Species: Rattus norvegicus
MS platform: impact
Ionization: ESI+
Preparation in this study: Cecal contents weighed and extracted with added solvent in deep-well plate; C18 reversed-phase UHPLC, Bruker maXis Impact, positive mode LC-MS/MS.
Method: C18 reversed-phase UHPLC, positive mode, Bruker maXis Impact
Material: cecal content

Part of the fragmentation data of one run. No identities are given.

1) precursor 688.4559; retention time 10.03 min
strong (>30%): 688.451
medium (5-30%): 99.079 115.074 117.089 133.087 157.123 175.130 233.174 375.229 402.258 505.326 563.369
weak (<5%): 87.042 103.038 144.076 166.089 177.110 186.122 188.100 190.903 366.232 371.231 389.242 411.243 415.251 419.253 431.252 447.292 607.392 622.415 625.373 651.413 665.438 679.452 683.418 685.434

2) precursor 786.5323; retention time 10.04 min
strong (>30%): 786.533
medium (5-30%): 117.090 175.132 186.122 389.246 447.288 505.327 563.371 621.414 679.452
weak (<5%): 81.029 87.043 99.079 115.072 157.103 157.121 177.116 215.141 233.173 244.164 255.152 284.810 313.194 331.205 371.238 390.249 429.281 445.274 448.293 503.312 506.335 564.376 622.413 680.462 737.490 738.500

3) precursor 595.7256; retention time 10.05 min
strong (>30%): 595.725
medium (5-30%): 117.091 175.128 310.306 350.231 389.244 390.250 446.296 446.782 447.284 463.283 504.326 505.332 521.322 563.371 564.368
weak (<5%): 90.979 157.102 361.220 380.242 409.269 417.259 430.278 467.826 562.867 579.358

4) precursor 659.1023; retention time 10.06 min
strong (>30%): 659.099
medium (5-30%): 89.059 99.079 115.070 117.090 133.084 175.133 366.233 419.256 535.345
weak (<5%): 157.123 177.109 215.143 233.170 284.810 361.214 388.232 389.248 406.246 424.269 439.277 447.283 449.268 461.794 477.303 491.305 497.315 497.821 505.329 507.313 563.360 565.359 621.410

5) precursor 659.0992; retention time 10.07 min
strong (>30%): 659.093
medium (5-30%): 87.042 99.081 115.073 117.088 133.083 157.122 175.130 389.245 505.323 563.362 621.408
weak (<5%): 108.082 233.172 388.236 391.232 395.242 405.238 419.256 425.254 433.272 435.239 447.286 461.273 463.280 477.258 477.294 483.293 491.297 607.391 651.418 653.396

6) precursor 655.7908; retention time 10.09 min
strong (>30%): 87.044 99.080 115.073 117.088 157.120 175.130 233.170 361.215 380.239 433.271 447.287 563.365 653.412 653.754 654.087
medium (5-30%): 89.057 133.085 177.107 197.111 255.153 313.187 363.190 375.226 389.249 419.255 421.231 463.275 477.302 479.279 549.364 609.374 621.409 651.410

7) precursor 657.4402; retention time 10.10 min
strong (>30%): 89.058 99.076 117.088 133.082 175.129 233.169 313.191 363.196 377.201 389.243 396.236 421.225 431.258 447.280 454.268 505.318 563.361 595.347 621.400 653.396 653.751 654.079
medium (5-30%): 108.083 157.099 157.119 305.152 375.229 446.277 448.288 454.769 490.304 651.416 654.414

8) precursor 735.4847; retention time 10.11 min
strong (>30%): 87.042 89.056 99.077 108.083 115.072 117.089 133.082 137.104 157.119 166.089 175.130 177.108 233.171 389.222 449.261 453.264 461.275 469.272 476.288 521.323 581.350 595.354 623.387 637.395 651.410 711.425 732.131 732.463
medium (5-30%): 396.237 424.259 439.273 454.278 709.444

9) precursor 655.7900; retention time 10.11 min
strong (>30%): 87.043 99.077 117.087 133.084 175.131 389.241 447.279 505.322 563.362 595.351 621.405 653.410 653.749 654.079
medium (5-30%): 89.057 108.083 157.097 157.120 177.107 233.174 371.237 433.267 438.273 448.256 454.274 461.790 477.298 491.309 537.310 541.331 549.355 622.414

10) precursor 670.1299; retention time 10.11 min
strong (>30%): 668.086 668.424
medium (5-30%): 81.030 87.042 89.058 99.077 115.074 117.088 133.082 157.119 175.129 177.110 186.124 284.807 313.194 331.196 349.174 375.190 389.217 409.259 433.247 447.281 505.316 535.339 563.362 621.407 622.399 639.381 644.084 644.423 644.751

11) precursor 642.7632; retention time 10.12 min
strong (>30%): 87.043 99.077 115.073 117.088 133.083 157.119 175.129 233.170 380.235 389.237 447.281 461.283 491.304 505.319 621.401 639.412 639.743
medium (5-30%): 151.085 176.132 313.188 331.200 431.761 433.265 463.283 507.301 519.322 551.321 561.352 563.358 565.343 593.374 607.375 609.371 623.375

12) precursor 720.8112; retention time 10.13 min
strong (>30%): 87.042 89.058 99.077 115.074 117.089 133.083 157.120 175.129 177.111 186.120 363.189 391.224 403.244 424.262 449.257 623.379 651.411 717.460 717.790 718.127 718.456
medium (5-30%): 144.073 151.079 239.145 319.165 349.177 410.249 418.242 439.273 440.262 463.273 505.303 667.402 681.422 695.441 709.452

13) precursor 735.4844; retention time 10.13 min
strong (>30%): 87.042 99.077 117.089 133.083 157.119 175.128 177.108 682.766 725.448 731.786 732.119 732.469 733.135
medium (5-30%): 115.074 158.090 197.110 233.166 291.207 421.233 447.249 460.287 470.785 491.309 537.323 541.843 551.320 623.402 651.398 653.387 665.428 732.806 735.479

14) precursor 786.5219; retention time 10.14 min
strong (>30%): 786.520
medium (5-30%): 117.089 157.116 186.119 233.169 389.244 447.284 505.318 563.360 679.448 784.816
weak (<5%): 99.079 115.073 133.083 175.130 206.883 215.139 244.161 284.807 313.189 331.203 371.233 389.211 448.285 506.320 564.370 621.401 622.405 680.446 731.452 732.468 732.803 736.814 737.484 783.456 783.504

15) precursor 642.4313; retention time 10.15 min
strong (>30%): 87.042 115.074 117.087 157.120 175.129 377.204 389.242 433.268 447.284 505.323 563.362 609.370 621.402 639.077 639.406
medium (5-30%): 89.058 99.078 133.080 177.110 186.123 313.195 331.205 380.236 403.240 409.262 432.267 461.283 461.787 468.292 493.285 507.311 519.327 551.335 640.415

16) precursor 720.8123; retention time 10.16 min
strong (>30%): 89.057 99.078 115.074 117.088 133.082 157.119 175.132 177.109 197.113 233.169 418.246 665.420 681.419 717.461 717.790 718.126
medium (5-30%): 87.044 118.092 144.076 284.809 333.184 377.198 396.234 432.759 463.264 491.300 505.333 521.309 585.866 621.398 623.384 709.456 717.121

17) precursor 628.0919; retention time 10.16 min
strong (>30%): 87.042 99.078 115.073 117.088 157.118 175.131 177.110 186.120 389.241 391.218 405.236 433.265 447.281 505.332 507.305 563.368 565.340 593.368 621.402 623.382 624.745 625.073 625.395
medium (5-30%): 133.083 137.104 313.191 333.185 347.200 355.061 381.226 445.266 468.287 584.370 607.390

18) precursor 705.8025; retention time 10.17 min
strong (>30%): 89.057 115.072 117.088 157.119 175.129 177.108 233.167 424.263 461.275 681.425 702.782 703.115 703.451
medium (5-30%): 99.078 108.083 191.125 305.143 377.205 391.227 405.240 410.248 421.229 439.260 439.778 463.276 468.288 479.268 490.301 521.317 593.382 595.353 651.416 695.433 702.440

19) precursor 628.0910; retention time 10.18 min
strong (>30%): 81.029 87.042 99.080 115.072 117.089 133.084 157.120 175.130 177.109 186.121 233.168 352.208 371.237 389.247 391.219 409.255 410.245 419.250 429.275 431.284 439.266 447.285 449.265 503.307 505.323 563.368 565.345 621.403 622.407 623.384
medium (5-30%): 157.103 468.794 477.294

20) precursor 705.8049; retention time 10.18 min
strong (>30%): 87.043 99.077 117.088 133.083 157.119 175.129 177.108 233.171 432.256 595.354 695.449 702.444 702.783 703.114 703.445
medium (5-30%): 115.073 147.099 361.211 388.236 389.203 391.225 425.258 433.232 439.268 447.274 453.283 468.293 549.352 551.330 563.329 651.413 681.423 703.782

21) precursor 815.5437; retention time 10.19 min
strong (>30%): 815.543
medium (5-30%): 117.089 157.100 157.119 175.130 186.120 233.171 389.244 447.284 505.323 563.362 621.408 679.443 737.487
weak (<5%): 99.080 115.071 133.083 159.135 176.132 177.111 215.142 244.161 291.211 313.192 331.210 371.229 448.288 503.316 506.327 561.349 564.369 622.408 681.460 738.494 795.527 796.518

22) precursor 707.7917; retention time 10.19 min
strong (>30%): 707.791
medium (5-30%): 89.058 99.078 117.089 133.083 175.131
weak (<5%): 87.041 115.072 151.082 157.120 195.113 352.212 377.204 389.228 391.222 405.232 417.252 419.250 432.257 447.278 475.294 483.796 497.312 497.806 549.349 565.345 585.355 593.372 609.356 651.420 653.409 665.421 667.413 695.448 705.455 705.779

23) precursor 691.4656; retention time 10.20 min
strong (>30%): 87.042 99.077 117.088 133.083 157.120 175.129 190.900 377.210 403.245 405.242 417.260 446.282 463.288 507.296 519.322 609.369 637.407 667.400 668.418 681.422 688.104 688.439 688.784
medium (5-30%): 103.036 115.075 391.221 419.252 439.267 461.280 482.297 535.327 549.348 551.325 579.363 623.383

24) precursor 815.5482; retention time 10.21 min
strong (>30%): 815.546
medium (5-30%): 117.089 157.101 175.131 186.122 389.243 447.284 505.326 563.367 621.406 679.444 737.488
weak (<5%): 87.042 99.078 115.073 157.118 215.140 233.171 244.162 273.183 313.191 331.202 371.234 390.246 429.274 445.274 448.286 503.311 506.323 561.352 564.370 622.407 680.443 738.493 795.527 796.532

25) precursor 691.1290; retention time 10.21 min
strong (>30%): 87.042 89.056 99.079 115.074 117.088 133.085 157.121 175.130 190.900 233.172 391.225 395.248 405.236 410.251 439.267 446.277 449.265 463.275 468.291 477.291 507.300 551.326 579.362 609.368 637.397 651.420 667.408 687.764 688.111 688.445 688.775
medium (5-30%): 388.235 407.216 447.279 535.333 563.365

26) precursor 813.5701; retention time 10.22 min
strong (>30%): 99.079 117.090 157.119 175.131 186.122 233.172 389.246 447.284 505.324 506.326 563.364 621.406 679.447 737.492 795.532
medium (5-30%): 108.083 115.073 215.144 244.162 273.187 313.193 329.184 331.205 371.231 390.251 445.273 448.287 503.310 561.348 564.372 619.391 622.407 677.439 680.456 738.496 796.529

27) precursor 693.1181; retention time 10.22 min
strong (>30%): 693.117
medium (5-30%): 117.090 133.083 175.131 190.898
weak (<5%): 87.043 89.058 99.078 115.075 157.120 177.109 191.123 233.170 347.194 367.224 388.235 391.221 403.241 405.244 424.272 433.272 439.265 446.270 461.269 463.280 505.321 535.336 551.329 565.341 579.353 609.370 621.395 623.380 681.435 691.456

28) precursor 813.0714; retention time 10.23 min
strong (>30%): 99.080 115.073 117.089 157.119 175.131 186.122 233.172 389.245 447.288 505.325 563.368 621.410 679.447 737.489 795.535
medium (5-30%): 81.030 87.042 108.085 157.103 215.145 244.161 291.214 313.195 331.201 445.271 448.291 503.312 506.331 564.371 619.396 622.407 680.452 738.492 796.531 809.851 810.187

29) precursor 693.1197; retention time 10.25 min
strong (>30%): 693.119
medium (5-30%): 99.077 117.091 133.086 157.120 175.130 190.899 233.173
weak (<5%): 87.042 89.058 176.134 177.107 389.244 405.241 407.219 431.276 433.264 447.284 453.285 505.319 563.365 593.376 621.392 651.411 653.405 665.415 679.445 681.430 691.447

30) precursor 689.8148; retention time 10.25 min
strong (>30%): 99.079 117.089 133.085 175.129 190.902 389.242 505.325 563.369 687.446 687.771 688.111
medium (5-30%): 87.041 89.057 103.040 115.072 157.120 177.110 195.115 197.108 233.173 391.227 396.236 405.235 419.254 433.268 447.287 453.291 475.301 477.292 491.311 565.340 621.422 637.406 679.448

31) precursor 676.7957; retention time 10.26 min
strong (>30%): 87.043 99.078 108.084 115.074 117.090 133.086 157.120 175.130 361.214 419.254 651.416 673.442 673.770 674.110
medium (5-30%): 89.058 388.239 388.740 405.238 424.769 433.271 439.277 446.284 447.287 449.266 453.284 505.324 549.348 593.377 623.395 637.412 674.437

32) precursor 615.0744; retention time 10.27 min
strong (>30%): 615.071
medium (5-30%): 389.245 405.240 417.264 447.283 505.330 563.376
weak (<5%): 87.043 115.073 117.089 133.083 157.120 175.130 186.123 191.126 233.172 331.207 359.217 371.235 388.237 409.259 417.761 438.284 446.771 448.289 463.283 475.295 475.806 503.309 504.321 506.330 521.323

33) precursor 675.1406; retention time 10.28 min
strong (>30%): 99.079 115.073 117.090 133.084 175.131 447.285 505.329 672.762 673.099 673.440
medium (5-30%): 151.084 157.120 177.112 233.172 255.154 347.201 389.242 391.225 403.238 419.253 433.271 453.287 454.278 491.310 549.350 563.364 593.379 609.379 621.401 637.404 652.429 665.438

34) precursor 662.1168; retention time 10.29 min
strong (>30%): 81.029 87.042 89.058 99.078 103.073 115.074 117.091 133.084 157.119 175.130 233.173 359.221 361.215 389.248 405.240 419.258 424.259 431.256 449.267 475.309 477.295 505.327 521.320 535.333 549.355 563.367 579.357 593.378 637.399 651.420 658.760 659.096 659.434
medium (5-30%): 284.810 491.312 507.310

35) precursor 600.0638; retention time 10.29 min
strong (>30%): 600.062
medium (5-30%): 117.090 175.131 447.290
weak (<5%): 87.043 99.078 157.120 228.996 233.166 284.812 331.203 361.211 371.222 389.244 395.243 419.257 424.268 424.770 431.274 433.274 448.291 453.284 477.294 482.308 491.306 505.327 511.326 535.335 563.364 564.368 593.380

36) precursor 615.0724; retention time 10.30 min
strong (>30%): 615.071
medium (5-30%): 117.089 347.195 389.246 446.281 447.285 505.325 563.365 579.367
weak (<5%): 87.041 89.058 99.080 103.074 107.964 108.085 117.048 165.100 175.130 215.140 405.240 417.258 429.275 446.780 489.311 491.313 503.314 521.318 613.411

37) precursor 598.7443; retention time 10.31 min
strong (>30%): 99.078 117.091 147.099 157.102 157.120 175.134 186.120 205.140 255.154 313.196 331.200 361.215 375.233 389.249 395.250 419.250 424.262 447.292 448.294 477.294 482.312 483.315 505.326 506.337 535.332 563.366 593.373 595.382

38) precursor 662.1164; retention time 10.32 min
strong (>30%): 87.042 117.090 133.086 157.120 175.130 433.271 447.285 505.326 659.102
medium (5-30%): 81.032 89.060 99.079 108.085 115.073 233.171 375.229 377.213 381.231 388.240 389.243 402.255 409.261 424.269 439.280 463.277 477.294 491.310 535.333 549.351 563.367 565.349 579.356 607.392 609.376 651.423 658.767

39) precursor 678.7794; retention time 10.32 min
strong (>30%): 678.776
medium (5-30%): 87.042 99.078 117.089 133.083 157.121 175.130 186.121 233.170 363.195 389.248 425.257 433.274 447.283 483.295 505.326 563.365 621.402 653.395
weak (<5%): 115.072 305.153 367.215 409.254 421.232 454.278 454.783 467.307 479.275 506.333 512.319 595.358 607.393 609.370 675.927

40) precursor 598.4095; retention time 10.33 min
strong (>30%): 117.088 157.122 175.132 186.123 205.141 331.202 361.218 371.234 389.243 419.252 424.267 429.280 433.251 447.280 453.788 467.303 477.294 505.336 563.371 593.382
medium (5-30%): 233.172 511.328 535.333 589.888
